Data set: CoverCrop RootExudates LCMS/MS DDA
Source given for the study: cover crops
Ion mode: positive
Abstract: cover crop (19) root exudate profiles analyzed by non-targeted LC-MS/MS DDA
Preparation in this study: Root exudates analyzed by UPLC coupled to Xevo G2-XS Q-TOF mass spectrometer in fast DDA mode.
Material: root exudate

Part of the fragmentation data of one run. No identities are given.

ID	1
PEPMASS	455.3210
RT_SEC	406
#MZ	I(rel)
87.0490	34
101.0570	56
101.0663	40
121.1017	54
212.1505	23
391.3414	33
395.1360	24
400.2355	25
411.2116	24
437.3450	100

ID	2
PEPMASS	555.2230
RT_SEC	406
#MZ	I(rel)
114.1025	42
119.0562	53
187.0941	41
287.1700	38
287.1873	100
329.2475	39
426.2216	44
453.3346	40
528.8415	41
536.2381	42

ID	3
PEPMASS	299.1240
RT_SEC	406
#MZ	I(rel)
55.0549	16
81.0669	24
101.0360	100
117.0696	17
123.1270	14
215.1471	17
217.0763	79
218.0786	15
282.2194	17
282.2316	19

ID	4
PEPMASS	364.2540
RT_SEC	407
#MZ	I(rel)
100.1120	24
198.1513	12
208.1049	13
232.1482	12
236.1398	16
251.0955	20
285.1606	31
301.2350	16
318.2326	23
323.1346	100

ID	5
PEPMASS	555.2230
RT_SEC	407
#MZ	I(rel)
250.1253	40
287.1749	40
408.1295	30
436.2157	34
437.1112	52
438.2269	30
452.0884	35
469.0937	35
539.1804	77
555.2232	100

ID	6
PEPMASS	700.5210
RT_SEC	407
#MZ	I(rel)
269.0850	92
367.2160	81
395.1935	100
527.2375	80
636.7886	63
671.3744	69
683.2463	80
683.3929	68
683.8055	68
692.3715	64

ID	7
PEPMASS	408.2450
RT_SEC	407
#MZ	I(rel)
57.0715	10
156.1030	100
179.1069	10
197.0510	9
197.1186	48
253.1032	31
309.1711	11
322.1714	16
368.1784	12
391.1859	10

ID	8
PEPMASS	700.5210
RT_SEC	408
#MZ	I(rel)
158.1170	57
277.2159	99
428.2604	60
491.2493	57
607.7103	100
624.2978	52
633.3542	61
649.6478	55
659.2212	63
688.5193	51

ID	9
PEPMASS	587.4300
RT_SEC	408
#MZ	I(rel)
100.1088	38
115.0773	41
129.0564	38
149.0242	48
247.0957	100
265.1090	40
334.1495	37
375.0889	46
420.2107	36
557.2764	43

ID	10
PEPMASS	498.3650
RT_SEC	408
#MZ	I(rel)
166.1204	28
228.1634	40
245.1849	30
253.2296	59
254.2247	29
266.2120	32
353.3137	100
353.3304	28
392.2953	42
480.3840	58

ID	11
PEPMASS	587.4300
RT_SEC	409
#MZ	I(rel)
59.0560	52
100.1139	100
112.1159	50
127.0787	37
149.0233	66
343.2064	46
355.1565	40
404.1708	48
454.1834	48
552.2368	51

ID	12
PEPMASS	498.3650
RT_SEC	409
#MZ	I(rel)
210.1517	51
227.1782	29
228.1599	27
253.2284	36
254.2087	40
254.2303	28
353.3152	100
354.3173	34
439.2994	36
480.3761	52

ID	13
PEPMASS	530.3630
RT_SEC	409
#MZ	I(rel)
101.0588	36
103.0753	56
115.0772	67
131.0549	39
191.1113	36
207.0607	36
228.1124	83
265.1100	36
474.2223	100
513.2615	48

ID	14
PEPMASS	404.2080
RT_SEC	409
#MZ	I(rel)
116.0693	54
213.1812	55
222.1162	55
249.1829	55
279.0971	57
289.1331	100
305.0920	59
329.2261	62
386.0743	57
388.2597	65

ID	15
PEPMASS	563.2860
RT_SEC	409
#MZ	I(rel)
117.0620	38
229.0637	36
281.0258	30
410.3211	62
432.2078	32
463.2265	37
463.2564	100
463.2789	31
518.7559	44
546.2230	31

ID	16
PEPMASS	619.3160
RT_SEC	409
#MZ	I(rel)
133.1064	45
149.0271	72
185.0734	39
325.0842	48
448.3041	40
457.2350	61
486.9616	39
528.7895	100
588.3139	60
602.3804	40

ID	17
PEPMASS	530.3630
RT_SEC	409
#MZ	I(rel)
103.0717	68
103.0775	79
117.0922	67
147.1011	100
207.0652	63
219.1618	69
224.1807	52
241.0551	51
253.2087	47
530.3600	59

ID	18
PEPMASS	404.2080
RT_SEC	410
#MZ	I(rel)
149.0259	76
163.0817	100
176.1430	78
186.0958	83
203.1842	80
233.0791	78
265.1057	87
304.2289	85
345.1760	78
387.2325	78

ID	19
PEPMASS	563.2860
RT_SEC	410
#MZ	I(rel)
139.0774	28
270.1688	28
352.1708	30
405.2249	28
413.3130	52
435.3453	41
448.1258	37
457.9512	52
463.2589	100
464.2758	27

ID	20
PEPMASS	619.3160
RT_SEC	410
#MZ	I(rel)
113.1213	41
133.0910	43
195.0768	63
204.0980	44
276.1426	53
411.2335	100
459.1607	63
461.3296	47
576.3726	44
601.2791	59

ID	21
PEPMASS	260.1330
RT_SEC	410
#MZ	I(rel)
77.0448	11
105.0339	100
111.0738	10
115.0582	15
117.0740	10
133.0637	57
133.0700	22
150.0567	11
161.0569	40
161.0648	27

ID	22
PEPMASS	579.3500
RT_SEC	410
#MZ	I(rel)
228.1653	75
323.1462	87
328.1650	97
401.2873	71
408.1604	73
421.1784	76
454.2718	78
472.8911	100
480.1765	79
492.7762	70

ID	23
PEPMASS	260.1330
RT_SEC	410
#MZ	I(rel)
105.0343	100
115.0539	32
115.0625	7
117.0723	7
133.0617	28
133.0702	43
161.0581	72
161.0645	26
175.1466	7
179.1603	8

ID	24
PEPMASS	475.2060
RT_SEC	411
#MZ	I(rel)
205.1868	26
222.9773	79
222.9958	48
322.2578	27
335.1027	100
394.0473	31
429.2725	33
439.2197	29
461.1495	32
469.2247	36

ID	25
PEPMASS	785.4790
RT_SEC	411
#MZ	I(rel)
453.1265	2
508.3377	2
544.3354	3
559.2834	2
592.3128	7
598.3609	2
710.6738	2
750.4620	3
755.4257	2
785.4861	100

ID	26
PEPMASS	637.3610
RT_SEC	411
#MZ	I(rel)
208.0719	62
249.0750	51
267.1196	80
386.0840	52
412.1710	76
565.3641	100
567.3329	55
576.1599	69
579.9442	52
596.9585	73

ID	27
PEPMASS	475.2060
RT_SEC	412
#MZ	I(rel)
149.0249	49
173.0926	21
229.0442	56
253.1444	26
262.1591	30
263.0864	22
265.1107	54
266.0784	32
335.1046	100
417.0628	78

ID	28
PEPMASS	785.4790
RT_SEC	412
#MZ	I(rel)
133.0854	2
217.1417	3
339.1310	3
354.2619	2
383.2395	3
517.2748	2
548.1511	4
739.9889	3
769.4123	3
785.4899	100

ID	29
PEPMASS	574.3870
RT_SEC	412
#MZ	I(rel)
103.0776	51
117.0953	100
147.1017	76
161.1141	91
185.1407	57
406.3085	53
449.1662	84
457.1973	87
513.2525	50
567.0922	59

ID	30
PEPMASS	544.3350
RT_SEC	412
#MZ	I(rel)
87.0423	36
87.0476	32
101.0623	100
177.1180	27
235.1084	35
256.1126	30
302.1968	29
395.1877	32
429.2760	25
544.3296	38

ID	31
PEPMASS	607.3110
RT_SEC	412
#MZ	I(rel)
114.0983	84
131.0838	79
177.1091	48
422.1224	50
453.1110	50
477.2358	60
483.2676	73
531.7158	55
536.2864	100
569.3196	52

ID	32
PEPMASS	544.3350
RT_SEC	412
#MZ	I(rel)
101.0606	100
189.1151	33
207.0672	24
295.2356	19
368.1867	15
420.1332	19
442.2320	36
461.1934	20
500.3133	15
515.7672	15

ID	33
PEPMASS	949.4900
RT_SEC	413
#MZ	I(rel)
476.1007	72
520.0478	80
596.0764	43
652.3532	100
666.9224	56
744.3979	43
783.3699	43
820.0970	44
838.1310	41
909.0435	43

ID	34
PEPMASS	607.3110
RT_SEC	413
#MZ	I(rel)
110.0612	48
229.0551	42
265.1070	76
289.1781	52
404.2210	100
424.2346	45
436.3344	45
445.2409	59
469.0695	68
561.1894	46

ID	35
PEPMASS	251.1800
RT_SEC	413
#MZ	I(rel)
68.0692	14
79.0575	15
83.0922	24
100.1150	18
124.1109	100
124.1192	53
152.1057	47
152.1124	15
222.1253	18
237.1504	26

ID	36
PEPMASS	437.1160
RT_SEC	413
#MZ	I(rel)
121.0716	21
149.0264	66
155.0377	67
207.0644	100
213.0730	55
231.0910	22
265.1024	23
265.1149	21
271.1188	70
379.1040	56

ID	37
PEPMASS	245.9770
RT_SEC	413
#MZ	I(rel)
103.0541	20
115.0533	73
115.0611	24
124.0855	29
124.0915	22
133.0334	30
169.1129	29
189.0487	33
189.0592	100
229.1343	26

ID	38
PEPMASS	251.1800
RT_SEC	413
#MZ	I(rel)
79.0540	14
107.0819	13
107.0879	40
124.1112	100
124.1188	18
152.1081	62
152.1168	13
153.1042	19
196.1853	16
237.1506	12

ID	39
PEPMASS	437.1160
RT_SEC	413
#MZ	I(rel)
149.0210	100
149.0278	56
155.0321	36
207.0616	80
207.0714	71
213.0670	45
213.0783	34
231.0831	52
271.1149	45
379.1027	61

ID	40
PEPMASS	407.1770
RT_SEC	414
#MZ	I(rel)
140.1116	69
149.1348	59
180.0793	68
189.1346	59
201.1000	80
239.0738	67
305.2002	92
349.1722	65
380.0934	61
389.2018	100

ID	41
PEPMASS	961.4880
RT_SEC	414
#MZ	I(rel)
475.1194	2
476.1073	2
531.1372	2
531.1609	3
532.3320	2
669.6656	2
758.8200	2
789.8611	2
944.8257	2
961.4762	100

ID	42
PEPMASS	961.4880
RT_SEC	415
#MZ	I(rel)
107.0552	3
475.1035	4
511.1777	6
533.2380	4
749.2565	3
772.2197	3
898.9519	3
943.2960	2
949.4447	3
961.4822	100

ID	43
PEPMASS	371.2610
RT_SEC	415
#MZ	I(rel)
142.1595	100
149.0226	33
149.0300	29
152.1408	42
169.0853	32
180.1408	55
209.1622	39
209.1714	40
211.1797	58
253.1958	26

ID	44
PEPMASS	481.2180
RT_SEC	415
#MZ	I(rel)
149.0282	67
229.0510	75
237.1144	100
238.1679	59
285.2007	61
291.2475	81
348.9868	71
410.1942	81
423.1356	72
463.2888	64

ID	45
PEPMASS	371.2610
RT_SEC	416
#MZ	I(rel)
99.0870	17
100.1217	24
142.1615	49
149.0247	100
152.1426	43
180.1420	63
229.1865	17
230.1996	16
253.1898	36
371.2562	18

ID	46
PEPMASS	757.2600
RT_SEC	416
#MZ	I(rel)
233.0892	4
327.1429	98
327.1809	3
328.1375	12
328.1576	7
411.0495	3
453.1149	100
453.1315	27
454.1195	22
454.1413	5

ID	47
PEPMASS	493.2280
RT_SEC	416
#MZ	I(rel)
121.0290	4
207.0672	6
229.0454	5
337.0174	11
395.0688	13
453.1157	100

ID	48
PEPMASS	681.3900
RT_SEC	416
#MZ	I(rel)
207.0701	32
214.1275	40
280.0875	44
307.1901	45
368.2847	37
467.2503	38
543.2610	37
605.7877	61
610.2498	100
635.0975	41

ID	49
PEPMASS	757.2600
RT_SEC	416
#MZ	I(rel)
236.1720	5
327.1433	65
327.1720	4
328.1514	11
399.2307	4
453.1161	100
454.1179	14
454.1408	4
727.3564	4
757.2521	10

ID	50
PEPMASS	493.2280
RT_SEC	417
#MZ	I(rel)
229.0533	4
265.1107	7
337.0190	10
395.0815	6
453.1160	100

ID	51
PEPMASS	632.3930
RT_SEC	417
#MZ	I(rel)
161.0891	50
334.7266	52
411.2495	55
436.2038	56
471.1874	64
495.0150	45
531.1231	73
560.8244	45
615.4722	100
632.3880	68

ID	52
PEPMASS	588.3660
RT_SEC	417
#MZ	I(rel)
101.0641	100
117.0547	45
128.0764	52
207.0609	42
219.1218	48
365.2365	57
414.1270	48
445.1965	49
449.1264	57
552.2809	50

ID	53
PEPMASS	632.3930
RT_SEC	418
#MZ	I(rel)
99.0563	100
118.0607	80
190.0980	70
207.1217	80
287.1516	69
426.2681	70
527.2305	86
551.2813	81
568.2207	69
632.3978	92

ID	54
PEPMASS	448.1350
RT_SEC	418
#MZ	I(rel)
149.0230	38
207.0664	100
225.1983	11
265.1056	13
297.0399	13
298.0505	4
355.0809	14
355.0983	4
356.0803	4
413.1201	5

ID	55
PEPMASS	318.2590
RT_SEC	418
#MZ	I(rel)
77.0415	8
88.0739	14
102.0829	8
102.0907	9
212.2439	24
256.2630	100
256.2748	28
257.2671	11
300.2655	41
301.1357	14

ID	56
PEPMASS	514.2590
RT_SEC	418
#MZ	I(rel)
117.0971	35
131.0690	37
232.1133	48
288.2509	40
407.3148	100
416.1440	60
454.2357	57
472.1499	54
473.2009	64
475.0929	54

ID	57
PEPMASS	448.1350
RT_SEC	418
#MZ	I(rel)
149.0234	78
150.0344	13
207.0683	100
208.0659	22
225.1974	93
265.1071	16
297.0397	17
355.0793	30
355.0903	25
414.1224	9

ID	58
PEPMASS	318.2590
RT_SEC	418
#MZ	I(rel)
88.0750	47
102.0897	34
109.0454	22
147.1191	22
205.0657	17
239.1824	22
256.2618	100
300.2569	26
300.2733	31
301.2769	19

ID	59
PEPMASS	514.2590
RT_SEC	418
#MZ	I(rel)
119.0898	49
208.0943	100
224.1720	50
247.1455	52
302.1732	39
305.1443	35
327.1367	41
389.2636	67
473.1721	42
487.2118	39

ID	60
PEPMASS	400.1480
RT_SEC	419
#MZ	I(rel)
149.0369	59
211.1922	48
236.0832	42
239.1272	43
262.1317	52
344.1451	54
359.1164	67
359.1768	59
359.1927	100
360.2285	82

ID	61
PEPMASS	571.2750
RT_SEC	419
#MZ	I(rel)
87.0456	9
101.0595	7
143.1112	7
286.0836	6
348.1249	7
454.3017	7
508.2798	6
562.2923	6
562.8031	6
571.2829	100

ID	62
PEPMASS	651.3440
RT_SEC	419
#MZ	I(rel)
277.0715	69
288.0334	88
299.1841	84
314.1535	84
352.7791	100
513.1360	71
514.3116	84
523.7125	76
565.3051	69
632.6768	84

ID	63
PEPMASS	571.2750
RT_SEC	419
#MZ	I(rel)
115.0449	51
247.1517	50
293.1800	67
313.1731	100
315.1450	92
340.2636	52
388.9790	50
491.2401	51
527.3112	99
542.2927	77

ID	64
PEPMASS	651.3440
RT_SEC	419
#MZ	I(rel)
155.1073	49
207.1074	44
245.0412	39
309.0902	40
450.2433	58
479.2604	100
486.9368	49
529.7245	39
543.0308	60
560.2404	46

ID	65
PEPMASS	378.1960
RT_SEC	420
#MZ	I(rel)
149.0253	100
150.0249	18
165.0949	23
207.0654	97
207.0742	40
210.1956	26
236.1313	21
278.1466	23
293.1335	18
338.1597	20

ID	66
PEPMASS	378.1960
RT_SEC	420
#MZ	I(rel)
138.0603	40
149.0235	100
149.0316	23
151.1199	22
207.0596	27
207.0750	38
238.2199	21
307.7162	22
318.1887	23
360.2285	35

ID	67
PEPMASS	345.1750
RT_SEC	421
#MZ	I(rel)
116.0775	13
132.0660	11
141.0762	13
193.1118	11
232.1494	16
262.1325	11
263.1360	11
263.1500	24
277.1628	12
305.1831	100

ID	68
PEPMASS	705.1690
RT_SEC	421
#MZ	I(rel)
147.0999	1
193.0503	1
355.1599	1
480.1426	1
497.7213	2
527.9662	1
543.1669	1
557.1712	2
697.8748	1
705.1795	100

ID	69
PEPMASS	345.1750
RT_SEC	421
#MZ	I(rel)
181.0741	13
194.1183	8
256.2068	14
278.1617	10
286.2506	10
305.1494	22
305.1780	38
305.1904	100
327.1529	9
328.2513	9

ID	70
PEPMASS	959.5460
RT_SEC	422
#MZ	I(rel)
256.0674	4
326.9989	2
647.3544	3
664.2997	2
673.0562	2
900.7583	2
942.6785	4
943.3495	2
951.7483	6
959.5406	100

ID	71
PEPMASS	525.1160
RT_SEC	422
#MZ	I(rel)
149.0277	15
189.0511	6
207.0686	31
213.1848	4
265.1075	100
265.1198	22
266.1137	17
335.1737	6
375.1130	9
378.1658	5

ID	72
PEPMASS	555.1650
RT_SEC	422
#MZ	I(rel)
166.0930	71
171.1238	56
233.0520	100
331.1203	79
345.1400	99
400.0331	73
401.2654	63
494.2339	84
526.7711	64
527.1543	59

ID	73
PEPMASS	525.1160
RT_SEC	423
#MZ	I(rel)
117.0680	4
135.0839	3
144.0828	3
207.0595	14
207.0686	24
246.7213	6
265.1071	100
266.1124	15
475.7865	11
507.1991	5

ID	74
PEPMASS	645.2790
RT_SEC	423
#MZ	I(rel)
89.0599	22
103.0779	21
133.0878	18
147.1024	18
224.1054	33
248.1263	35
331.1716	15
349.1739	35
349.1875	21
394.2033	100

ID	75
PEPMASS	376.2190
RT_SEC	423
#MZ	I(rel)
132.0608	57
141.0741	55
155.0900	62
185.0993	57
262.0625	58
265.1123	58
277.1149	100
298.2317	56
319.1875	74
359.2413	69

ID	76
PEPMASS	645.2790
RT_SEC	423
#MZ	I(rel)
224.1060	33
224.1142	39
283.1386	25
349.1752	52
363.1714	58
376.2064	29
394.1869	56
394.2019	100
395.2123	27
645.2872	34

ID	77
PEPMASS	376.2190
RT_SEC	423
#MZ	I(rel)
79.0544	45
107.0549	43
109.0719	40
112.1138	43
316.1969	100
319.1862	36
333.2006	34
333.2285	40
358.3114	62
376.2145	86

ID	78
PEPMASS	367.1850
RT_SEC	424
#MZ	I(rel)
85.1052	26
89.0581	32
109.0628	19
142.0873	20
265.1581	22
294.1685	26
327.1205	22
329.2136	42
329.2281	100
331.2334	30

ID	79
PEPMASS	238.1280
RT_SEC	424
#MZ	I(rel)
81.0675	11
117.0794	16
194.1037	14
206.0977	12
208.1137	57
209.1257	28
210.1371	13
222.1264	66
223.1344	100
223.1489	16

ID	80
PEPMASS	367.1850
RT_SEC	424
#MZ	I(rel)
85.0466	39
123.0892	35
135.1183	63
140.1085	60
219.1024	48
268.1789	51
329.2149	43
329.2267	100
330.2257	46
349.2091	63

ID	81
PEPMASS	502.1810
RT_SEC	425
#MZ	I(rel)
89.0613	43
177.0992	49
207.0715	44
240.2433	56
265.1060	94
265.1177	100
331.1233	58
345.1560	43
423.3390	43
445.2722	42

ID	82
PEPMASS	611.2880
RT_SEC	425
#MZ	I(rel)
181.0964	70
265.1134	93
352.1917	65
381.1273	82
387.1217	100
388.1198	63
528.3793	55
531.8983	56
550.5853	66
553.2244	54

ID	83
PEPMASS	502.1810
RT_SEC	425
#MZ	I(rel)
133.0536	36
207.0698	37
217.0066	37
238.1120	32
265.1096	100
301.0475	45
351.1999	42
361.0619	31
414.1066	45
421.2100	91

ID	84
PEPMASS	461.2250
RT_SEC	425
#MZ	I(rel)
91.0432	16
145.0553	18
149.0241	30
240.2348	27
247.0991	45
265.1062	20
327.8103	12
379.1244	19
380.1996	14
461.2201	100

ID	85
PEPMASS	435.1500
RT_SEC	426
#MZ	I(rel)
153.0965	14
181.0558	19
189.1640	15
245.1603	19
265.1838	23
277.1049	100
278.1088	23
290.1890	13
378.1775	12
395.1544	14

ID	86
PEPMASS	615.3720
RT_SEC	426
#MZ	I(rel)
105.0782	76
177.1634	59
189.1750	54
207.0674	57
229.1991	70
271.2095	52
421.3451	100
422.3571	77
476.2678	55
597.3760	67

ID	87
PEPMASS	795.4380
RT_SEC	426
#MZ	I(rel)
303.2098	6
421.3466	41
422.3443	10
439.3586	85
440.3505	11
440.3697	13
597.3874	7
615.4022	9
781.5892	5
795.4301	100

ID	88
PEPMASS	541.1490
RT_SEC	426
#MZ	I(rel)
265.1129	100
289.1829	21
318.1825	18
319.2044	42
334.2065	21
495.2762	26
506.1944	24
518.7737	21
523.2165	24
524.4265	18

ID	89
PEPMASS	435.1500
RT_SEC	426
#MZ	I(rel)
181.0608	100
232.1734	38
277.0999	86
277.1137	80
323.1753	45
353.1216	37
357.2638	45
386.1589	40
395.1811	59
418.2208	37

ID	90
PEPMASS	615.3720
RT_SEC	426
#MZ	I(rel)
147.1097	29
157.1058	44
163.1502	34
253.1965	45
339.2720	28
362.2929	28
387.2413	31
421.3464	100
422.3500	41
476.2091	43

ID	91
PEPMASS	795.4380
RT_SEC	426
#MZ	I(rel)
163.0583	7
269.0994	6
421.3404	6
421.3518	19
422.3820	5
439.3553	38
439.3773	9
440.3625	15
577.2335	5
795.4373	100

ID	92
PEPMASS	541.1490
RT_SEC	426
#MZ	I(rel)
130.0679	53
178.0202	47
189.1487	70
204.0873	52
207.0606	58
207.1346	60
394.0572	100
403.1062	51
513.2723	83
524.3242	71

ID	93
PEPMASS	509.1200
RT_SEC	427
#MZ	I(rel)
149.0195	11
149.0276	21
189.0553	8
205.0490	30
207.0640	67
263.0931	61
265.1077	100
285.0751	13
285.0907	6
299.1299	19

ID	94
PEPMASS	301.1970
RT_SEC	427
#MZ	I(rel)
110.0623	12
137.0710	100
138.0743	6
219.1503	54
220.1529	8

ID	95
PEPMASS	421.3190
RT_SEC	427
#MZ	I(rel)
127.0737	59
135.1207	95
141.0750	66
157.1017	62
159.1310	72
243.9979	72
295.1538	73
309.2724	89
361.2006	100
404.2310	59

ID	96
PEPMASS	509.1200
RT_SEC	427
#MZ	I(rel)
149.0227	33
205.0486	10
207.0584	14
207.0669	39
207.0784	11
208.0686	8
263.0913	35
263.1029	8
265.1081	100
451.1040	8

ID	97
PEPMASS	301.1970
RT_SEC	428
#MZ	I(rel)
110.0584	4
137.0719	100
138.0723	6
219.1510	76
284.2421	3

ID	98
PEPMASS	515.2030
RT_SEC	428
#MZ	I(rel)
115.0752	65
153.0610	83
217.1145	67
358.1561	58
415.1568	57
471.2081	64
480.7380	68
487.2578	100
497.2555	62
498.2511	71

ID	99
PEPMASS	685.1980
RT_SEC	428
#MZ	I(rel)
207.0691	3
229.0499	17
265.1117	4
471.6926	2
553.8344	5
612.7990	2
634.9867	2
668.2935	4
671.3174	2
685.2066	100

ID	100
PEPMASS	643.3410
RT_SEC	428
#MZ	I(rel)
157.0505	66
207.0607	55
207.0704	49
352.1378	44
417.7224	56
473.2675	42
518.1643	42
562.9808	59
567.1918	92
604.0652	100

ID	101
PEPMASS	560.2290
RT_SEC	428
#MZ	I(rel)
186.1040	39
207.0673	46
227.1251	45
296.1490	52
336.1725	78
375.1239	100
413.2126	42
428.2130	44
502.2212	56
529.9567	74

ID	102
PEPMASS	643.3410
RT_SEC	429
#MZ	I(rel)
421.1096	8
431.2191	8
472.4860	13
508.1080	9
545.3392	7
561.7924	13
596.0946	7
608.3807	6
625.7960	10
643.3472	100

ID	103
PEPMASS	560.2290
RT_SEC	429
#MZ	I(rel)
227.1227	14
265.1079	12
284.1687	12
331.1578	14
384.2490	13
413.2165	15
455.2216	21
543.2480	16
552.7839	15
560.2339	100

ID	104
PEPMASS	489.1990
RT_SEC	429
#MZ	I(rel)
112.1121	21
142.1076	18
205.9993	12
234.1722	26
341.0789	14
349.1383	23
385.2451	12
389.2154	100
390.2477	14
472.1948	15

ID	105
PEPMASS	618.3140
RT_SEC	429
#MZ	I(rel)
89.0579	100
115.0719	38
117.0952	43
133.0851	98
137.0628	58
177.1142	44
239.0644	39
420.2264	47
442.2568	38
449.4213	42

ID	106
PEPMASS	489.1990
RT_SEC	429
#MZ	I(rel)
155.1002	32
204.1442	37
207.0685	71
235.0658	44
236.1346	42
266.1218	48
324.1844	35
388.7425	45
389.2133	57
389.2276	100

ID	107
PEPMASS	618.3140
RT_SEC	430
#MZ	I(rel)
89.0621	36
125.0981	28
151.0781	33
177.1143	43
235.1632	100
264.1787	30
328.2596	27
343.1095	28
491.2629	41
589.3028	45

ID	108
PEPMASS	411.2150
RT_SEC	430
#MZ	I(rel)
112.1114	100
153.0951	59
171.0554	88
262.1732	62
279.2110	52
354.2801	48
355.0883	62
370.1992	75
371.1994	50
394.2969	79

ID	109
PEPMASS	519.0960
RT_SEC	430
#MZ	I(rel)
133.0713	26
193.1320	19
323.1604	100
345.1322	45
345.2001	19
371.1843	24
398.1567	23
403.0995	24
447.2986	43
502.2139	21

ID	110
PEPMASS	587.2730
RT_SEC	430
#MZ	I(rel)
112.1107	60
171.1009	51
396.2368	53
400.2324	100
460.3063	53
469.1230	66
506.1665	53
551.3137	59
566.3183	86
570.2667	61

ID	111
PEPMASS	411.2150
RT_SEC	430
#MZ	I(rel)
149.0246	66
183.0760	31
191.1830	35
227.1263	46
250.1998	40
306.1318	35
329.1829	40
351.1331	49
363.2269	100
394.2626	50

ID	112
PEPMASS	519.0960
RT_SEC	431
#MZ	I(rel)
184.1319	46
323.1459	54
323.1559	100
342.1793	43
345.1981	38
362.1334	49
371.7169	40
384.7327	53
403.1023	62
424.2593	54

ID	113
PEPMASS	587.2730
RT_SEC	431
#MZ	I(rel)
107.0678	68
156.1083	100
189.0568	90
227.1372	84
404.3200	57
415.2264	78
437.2800	54
514.8208	56
553.2676	74
579.2051	70

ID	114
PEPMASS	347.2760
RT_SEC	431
#MZ	I(rel)
165.1408	99
166.1435	5
183.1577	6
247.2168	79
248.2212	20
265.2272	100
265.2389	27
266.2206	7
266.2355	10
329.1927	6

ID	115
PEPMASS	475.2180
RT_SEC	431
#MZ	I(rel)
181.0629	23
197.0501	27
207.0675	50
247.0560	49
253.0805	23
387.2013	25
396.2207	25
419.1783	100
420.1879	45
435.2451	29

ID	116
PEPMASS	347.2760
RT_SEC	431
#MZ	I(rel)
113.0605	4
163.1263	6
165.1384	83
166.1403	6
183.1519	12
247.2168	84
248.2244	13
265.2284	100
266.2278	7
269.1599	5

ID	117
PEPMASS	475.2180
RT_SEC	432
#MZ	I(rel)
139.0820	40
141.0291	38
190.1461	39
197.0549	98
243.1798	29
247.0572	91
247.0695	49
377.1400	34
419.1743	100
433.3235	30

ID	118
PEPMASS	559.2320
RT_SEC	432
#MZ	I(rel)
179.0396	79
261.1566	79
287.1459	48
287.1612	49
290.2204	91
300.1627	62
375.2140	59
385.0870	100
411.2246	60
542.3405	56
